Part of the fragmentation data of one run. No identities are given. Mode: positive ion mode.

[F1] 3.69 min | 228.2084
77.0404 6
95.0503 10
105.0346 100
106.0388 5
119.0017 2
149.0610 75
150.0640 5
160.9913 10
163.0276 4
179.0033 24
181.0395 3
197.0134 41
215.0245 65
216.0254 2

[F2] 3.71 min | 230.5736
77.0399 8
95.0497 12
105.0349 100
106.0384 9
149.0607 44
150.0636 6
160.9931 17
163.0292 8
179.0029 38
181.0402 5
197.0137 65
198.0182 5
215.0244 100
216.0273 8

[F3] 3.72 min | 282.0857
95.0502 11
105.0347 89
106.0377 8
149.0609 27
160.9930 14
163.0287 6
179.0034 32
181.0385 5
197.0126 59
201.0356 5
215.0239 100
216.0285 6
233.0371 6
267.0565 14

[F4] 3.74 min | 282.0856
95.0517 10
105.0349 100
149.0607 30
150.9868 5
160.9908 17
163.0309 6
179.0043 43
181.0372 5
197.0146 62
198.0196 8
215.0243 73
216.0267 11
233.0331 8
267.0537 12

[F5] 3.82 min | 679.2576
337.1067 53
338.1100 11
365.1393 100
366.1426 21
367.1438 4

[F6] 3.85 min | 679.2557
311.0834 4
333.0654 11
334.0702 6
335.0636 3
337.1079 41
338.1102 8
365.1390 100
366.1420 31
367.1452 5
367.2119 6

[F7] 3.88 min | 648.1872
149.0612 2
333.0656 61
334.0683 11
335.0647 8
335.1852 4
337.1071 100
338.1111 17

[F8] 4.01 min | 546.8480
133.0864 3
233.0801 15
337.1070 100
338.1095 19
339.1118 4

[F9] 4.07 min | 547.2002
233.0799 14
337.1078 100
338.1104 20
339.1118 4
487.1738 3

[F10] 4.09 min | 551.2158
136.9228 6
181.0513 6
190.9557 5
233.0773 10
234.0808 11
337.1073 45
338.1100 100
339.1151 18
365.1423 5
407.0609 6
469.1592 19
470.1731 7
487.1744 21
488.1754 10

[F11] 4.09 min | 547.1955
233.0803 16
337.1077 100
338.1116 18
487.1697 3

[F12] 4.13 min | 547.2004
158.0813 2
227.1441 3
233.0800 13
319.2465 4
337.1078 100
337.2546 8
338.1117 20
339.1139 3
412.2882 8
413.2934 2

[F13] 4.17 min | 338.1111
105.0351 34
131.0049 20
149.0128 13
149.0588 12
151.0077 18
167.0266 26
179.0037 13
215.0187 26
263.0045 16
338.1105 100

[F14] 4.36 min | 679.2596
337.1074 53
338.1106 11
339.1144 2
365.1396 100
366.1428 25
367.1447 3

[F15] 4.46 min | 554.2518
244.0926 2
313.1635 2
337.1087 3
413.2833 2
484.2560 2
536.2476 9
537.2507 3
538.2928 2
554.2521 100

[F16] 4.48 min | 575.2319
233.0772 2
261.1120 32
262.1175 6
285.0680 2
337.1074 100
338.1110 21
339.1123 2
365.1400 25
366.1395 3

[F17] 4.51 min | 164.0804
77.0404 18
84.9612 6
95.0512 33
96.0521 4
105.0359 100
106.0483 4

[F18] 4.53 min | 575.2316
261.1123 44
262.1157 6
337.1082 100
338.1117 20
339.1153 2

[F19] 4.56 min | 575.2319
261.1124 47
262.1161 8
337.1085 100
338.1112 22
339.1140 3

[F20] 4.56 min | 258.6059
95.0510 8
105.0345 100
106.0387 10
149.0145 5
151.0315 3
160.9940 4
163.0780 44
164.0791 6
179.0029 16
197.0132 14
211.0312 3
215.0253 35
229.0428 4
233.0376 4

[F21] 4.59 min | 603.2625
253.1373 3
261.1119 27
262.1152 4
365.1399 100
366.1433 25
367.1472 3

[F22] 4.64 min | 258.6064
85.0304 6
95.0499 4
105.0347 100
106.0381 7
131.0034 5
160.9932 10
162.1149 5
163.0759 30
179.0031 21
197.0138 52
198.0177 4
215.0245 80
216.0254 6
233.0367 4

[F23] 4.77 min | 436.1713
117.0707 7
131.0897 7
149.0640 9
175.1139 38
197.0146 13
235.1338 77
236.1369 15
243.0874 8
317.1414 27
347.1139 7
377.1614 57
378.1584 11
415.2834 7
436.1697 100

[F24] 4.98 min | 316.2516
85.0299 44
105.0349 38
106.0375 3
144.1040 5
149.0612 100
150.0651 12
155.1444 3
257.1773 5
316.2536 11

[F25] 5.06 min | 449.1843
121.1046 5
125.0974 10
145.1041 5
149.0609 11
179.0083 5
197.0176 6
215.0248 12
227.1321 9
245.1419 5
333.0987 27
334.1053 10
407.0643 12
429.3033 6
449.1844 100

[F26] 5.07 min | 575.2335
149.0602 3
201.1313 4
233.0756 3
261.1120 50
262.1118 7
263.1285 6
285.0686 3
337.0385 2
337.1080 100
338.1128 19
339.1148 3
365.1395 33
366.1412 6
573.3085 2

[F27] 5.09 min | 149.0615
77.0408 30
95.0506 34
96.0537 3
105.0356 100
106.0385 12
149.0618 15

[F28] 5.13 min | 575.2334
201.1366 3
233.0820 6
261.1125 62
262.1139 8
285.0714 3
299.1198 3
337.1088 100
338.1130 19
339.1169 4
353.1054 3
365.1405 37
366.1440 12
391.0948 3
407.0764 4

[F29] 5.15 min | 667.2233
337.1089 49
338.1130 10
353.1034 100
354.1073 21
355.1084 3

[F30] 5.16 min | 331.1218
105.0346 25
121.0297 10
149.0614 100
150.0646 11
165.0565 15

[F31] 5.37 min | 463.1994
135.1179 4
149.0630 5
215.0232 8
233.0783 6
261.1082 4
347.1128 19
387.2131 4
463.1982 100

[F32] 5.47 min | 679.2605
337.1088 48
338.1131 11
365.1409 100
366.1450 25
367.1493 3

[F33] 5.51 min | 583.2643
251.1203 17
267.1597 5
337.1064 7
338.1090 4
343.1327 39
344.1340 11
495.2118 9
496.2180 5
524.2394 4
555.2311 6
566.2504 8
568.2407 11
569.2430 5
583.2625 100

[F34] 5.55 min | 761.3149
241.1371 7
299.1427 14
300.1465 3
445.2383 2
457.1629 6
458.1661 2
475.1765 100
476.1790 28
477.1870 4

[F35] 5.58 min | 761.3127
241.1346 4
242.1395 2
299.1423 83
300.1465 16
301.1497 3
445.2362 2
457.1672 5
475.1776 100
476.1810 26
477.1812 6

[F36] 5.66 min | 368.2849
81.0727 6
85.0302 100
95.0885 11
105.0353 5
109.1028 4
123.1204 4
133.1025 5
135.1203 4
144.1033 19
189.1686 6
247.1254 4
265.1361 5
366.1428 8
368.2848 46

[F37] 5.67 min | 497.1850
105.0348 3
215.0274 4
233.0814 26
234.0832 5
261.1075 2
265.1523 2
267.0628 2
381.0984 25
382.1054 8
407.0627 2
497.1862 100

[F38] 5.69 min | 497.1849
105.0330 2
121.0671 2
121.1047 2
149.0629 2
157.0872 2
215.0261 3
233.0809 36
234.0875 4
277.0709 3
305.1043 2
337.1064 2
381.1009 38
382.1026 12
497.1834 100

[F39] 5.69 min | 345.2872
85.0300 100
86.0328 6
105.0352 52
106.0381 7
109.1027 3
144.1041 14
163.0774 51
164.0799 4
183.1752 9
215.0265 6
267.0539 3
285.2122 17
286.2144 4
345.2858 9

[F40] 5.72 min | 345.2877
85.0302 79
95.0484 3
105.0353 100
106.0387 8
144.1040 11
147.1168 3
149.0603 5
163.0776 75
164.0803 6
183.1786 6
215.0232 5
285.2086 12
286.2137 4
345.2897 9

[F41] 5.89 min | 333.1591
105.0353 21
149.0617 100
150.0641 11
179.0048 2
197.0143 5
215.0246 6

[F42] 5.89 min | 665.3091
269.1046 12
285.1008 16
287.1195 18
337.1111 16
351.1911 32
352.1896 9
353.2035 11
369.1998 100
370.2022 19
371.2138 22
372.2200 9
387.2107 27
663.4199 10
665.3034 22

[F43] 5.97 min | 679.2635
337.1091 45
338.1125 9
365.1410 100
366.1443 20
367.1489 2

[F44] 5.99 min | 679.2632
337.1089 46
338.1144 11
365.1419 100
366.1438 23
367.1452 3

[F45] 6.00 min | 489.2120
105.0352 28
149.0619 48
150.0650 5
197.0152 5
215.0251 8
267.0574 5
285.0683 7
334.1014 100
335.1041 8
345.0695 3
371.0856 9
389.0957 7
475.1143 24
476.1160 7

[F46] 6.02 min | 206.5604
56.9675 4
77.0417 9
95.0507 22
105.0363 100
117.0025 5
150.9868 4
160.9935 15
168.9993 7
179.0038 33
180.0081 3
184.0076 5
196.9747 4
197.0155 61
198.0185 6

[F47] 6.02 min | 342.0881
105.0355 100
106.0386 7
149.0620 70
150.0656 6
150.9867 17
163.0782 17
168.9961 7
177.0023 5
194.9770 5
195.0128 9
212.9876 18
230.9973 8
239.0047 15
283.0303 18

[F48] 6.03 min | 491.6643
105.0354 42
149.0620 64
150.0653 7
179.0044 4
197.0152 7
215.0259 12
267.0582 6
285.0692 10
334.1019 100
335.1046 13
371.0865 13
389.0967 10
475.1148 29
476.1175 8

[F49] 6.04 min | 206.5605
77.0413 21
95.0511 30
105.0357 100
106.0367 8
117.0024 8
150.9848 6
160.9941 25
168.9978 7
179.0044 51
180.0068 4
196.9844 6
197.0148 93
198.0190 7

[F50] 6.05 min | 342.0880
77.0402 4
95.0514 6
105.0357 100
106.0402 8
149.0621 47
150.9865 12
163.0781 27
164.0811 5
168.9967 4
195.0142 6
212.9890 12
230.9996 6
239.0032 11
283.0318 15

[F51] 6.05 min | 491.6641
105.0355 43
149.0620 63
150.0654 6
179.0052 4
197.0152 7
215.0260 14
267.0584 6
285.0690 12
334.1017 100
335.1050 13
371.0867 13
389.0970 10
475.1144 28
476.1186 8

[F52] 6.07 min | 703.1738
149.0615 6
197.0152 2
215.0249 4
267.0585 4
285.0680 5
371.0865 2
389.0524 15
390.0570 4
391.0515 5
407.0627 100
408.0660 20
409.0607 29
410.0629 4
411.0611 2

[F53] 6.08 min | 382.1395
105.0340 25
149.0619 83
150.0642 8
215.0260 15
267.0564 11
334.1056 16
382.1404 100

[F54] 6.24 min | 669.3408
247.0899 12
261.1034 6
337.1094 75
338.1139 18
353.0906 6
355.2207 20
371.2181 18
373.2323 100
374.2365 25
389.2250 8
391.2445 31
392.2448 8
667.3300 6
669.3393 20

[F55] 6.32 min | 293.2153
95.0514 5
105.0345 9
121.0679 10
131.0035 7
151.1134 13
165.1290 9
179.0033 7
197.0143 17
215.0258 17
275.1965 5
293.2159 100

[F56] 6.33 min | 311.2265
81.0378 4
81.0708 4
105.0352 54
133.1032 4
149.0616 100
153.0966 4
197.0131 4
215.0242 13
247.0862 4
275.1598 5
285.0658 5
293.2124 27
294.2223 4

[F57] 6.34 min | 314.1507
105.0355 45
106.0401 3
149.0619 100
150.0640 11
179.0030 2
197.0161 4
215.0259 5
275.1554 3
285.0690 3

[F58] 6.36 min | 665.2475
149.0613 6
215.0283 3
285.0659 4
337.1105 89
338.1130 15
351.1252 100
352.1281 19
367.1771 4
369.2032 3
389.0542 10
407.0641 67
408.0679 13
409.0624 21
410.0648 5

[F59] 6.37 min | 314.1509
105.0354 42
106.0389 3
149.0620 100
150.0655 12
197.0155 3
215.0266 5

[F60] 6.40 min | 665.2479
285.0670 5
337.1110 100
338.1136 15
339.1789 5
351.1254 98
352.1300 24
365.1482 6
367.1855 6
371.2169 10
391.0536 6
407.0652 33
408.0659 7
409.0607 15
663.4513 11

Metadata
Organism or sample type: Homo sapiens
Acquired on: maXis
Preparation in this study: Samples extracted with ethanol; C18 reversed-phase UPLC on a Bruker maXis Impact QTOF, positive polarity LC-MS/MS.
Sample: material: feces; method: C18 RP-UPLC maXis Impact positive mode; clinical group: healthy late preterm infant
